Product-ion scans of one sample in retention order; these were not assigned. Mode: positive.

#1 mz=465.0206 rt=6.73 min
81.0693 ... 32
95.0482 ... 43
107.0840 ... 29
109.0636 ... 31
121.0996 ... 28
129.0082 ... 27
137.0945 ... 28
149.0943 ... 44
151.0741 ... 63
152.0273 ... 36
157.0990 ... 50
161.0952 ... 53
175.0732 ... 41
179.1055 ... 29
183.1150 ... 27
197.8382 ... 28
199.1103 ... 28
205.0839 ... 51
213.1258 ... 31
215.1048 ... 30
227.1416 ... 29
255.1352 ... 27
257.1134 ... 30
269.1543 ... 28
276.9696 ... 100
337.1239 ... 29
369.7368 ... 28
389.1900 ... 74
398.6790 ... 30
405.1890 ... 52
420.2504 ... 69
421.1765 ... 45
433.1369 ... 77
433.1826 ... 84
437.2466 ... 30
447.1965 ... 46

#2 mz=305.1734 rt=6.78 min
135.0795 ... 14
151.0745 ... 40
161.0951 ... 18
165.0904 ... 26
185.1317 ... 14
189.0894 ... 18
189.1264 ... 26
199.1107 ... 20
199.1473 ... 16
201.1260 ... 17
203.1054 ... 26
203.1421 ... 17
205.1199 ... 16
207.1371 ... 60
217.1214 ... 27
217.1580 ... 16
221.1522 ... 24
227.1050 ... 16
227.1411 ... 27
229.1209 ... 25
231.0999 ... 41
231.1364 ... 23
241.1589 ... 23
245.1150 ... 52
245.1519 ... 54
247.1317 ... 51
249.1111 ... 15
259.1304 ... 38
259.1678 ... 60
263.1625 ... 24
269.1529 ... 30
273.1082 ... 20
273.1471 ... 16
287.1271 ... 25
287.1627 ... 100
287.1992 ... 16

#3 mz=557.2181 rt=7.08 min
137.0592 ... 3
149.0955 ... 3
184.0726 ... 5
195.0619 ... 17
213.0713 ... 10
281.0978 ... 66
299.1081 ... 47
367.1344 ... 66
385.1439 ... 42
453.1704 ... 31
471.1804 ... 24
513.2527 ... 5
539.2590 ... 6
557.2105 ... 100

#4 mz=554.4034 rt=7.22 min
156.1010 ... 10
220.1692 ... 3
238.1796 ... 4
240.1572 ... 2
266.2095 ... 2
284.2206 ... 7
294.2046 ... 7
312.2149 ... 27
324.2511 ... 3
444.3458 ... 5
462.3546 ... 9
480.3645 ... 11
500.3698 ... 7
518.3799 ... 33
536.3906 ... 49
554.3968 ... 100

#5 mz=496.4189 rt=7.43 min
55.0540 ... 4
73.0641 ... 100
106.8604 ... 4
107.0846 ... 4
129.0891 ... 5
144.9978 ... 4
151.8410 ... 4
200.7651 ... 4
227.1920 ... 4
277.9255 ... 5
446.2435 ... 4
473.3248 ... 8
478.3285 ... 8
479.9934 ... 4

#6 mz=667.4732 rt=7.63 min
209.0775 ... 2
463.3727 ... 3
464.3763 ... 1
553.4028 ... 1
554.4072 ... 1
649.4609 ... 4
650.4637 ... 2
667.4714 ... 100

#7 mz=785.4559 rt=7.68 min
184.0724 ... 6
511.3403 ... 8
529.3539 ... 14
671.3948 ... 6
689.4156 ... 15
707.4211 ... 40
725.4330 ... 90
767.4412 ... 17
785.4565 ... 100

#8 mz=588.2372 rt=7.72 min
442.3137 ... 11
460.3240 ... 100
461.3273 ... 26

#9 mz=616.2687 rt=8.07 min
470.3450 ... 21
471.3482 ... 6
488.3554 ... 100
489.3585 ... 26

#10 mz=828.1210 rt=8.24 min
346.1842 ... 10
347.1894 ... 4
386.2147 ... 7
466.2772 ... 10
467.2798 ... 4
536.3185 ... 100
537.3218 ... 56
538.3339 ... 37
539.3372 ... 20
572.2943 ... 5
664.2305 ... 4

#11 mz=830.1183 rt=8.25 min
346.1844 ... 9
386.2156 ... 6
466.2772 ... 12
536.3187 ... 100
538.3307 ... 54
540.3411 ... 8
574.2935 ... 5

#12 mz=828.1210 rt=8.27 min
346.1845 ... 9
386.2153 ... 5
466.2780 ... 14
536.3192 ... 100
537.3228 ... 4
538.3348 ... 32
572.3004 ... 7

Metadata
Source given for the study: environmental samples
MS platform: LTQ Orbitrap Elite
Material: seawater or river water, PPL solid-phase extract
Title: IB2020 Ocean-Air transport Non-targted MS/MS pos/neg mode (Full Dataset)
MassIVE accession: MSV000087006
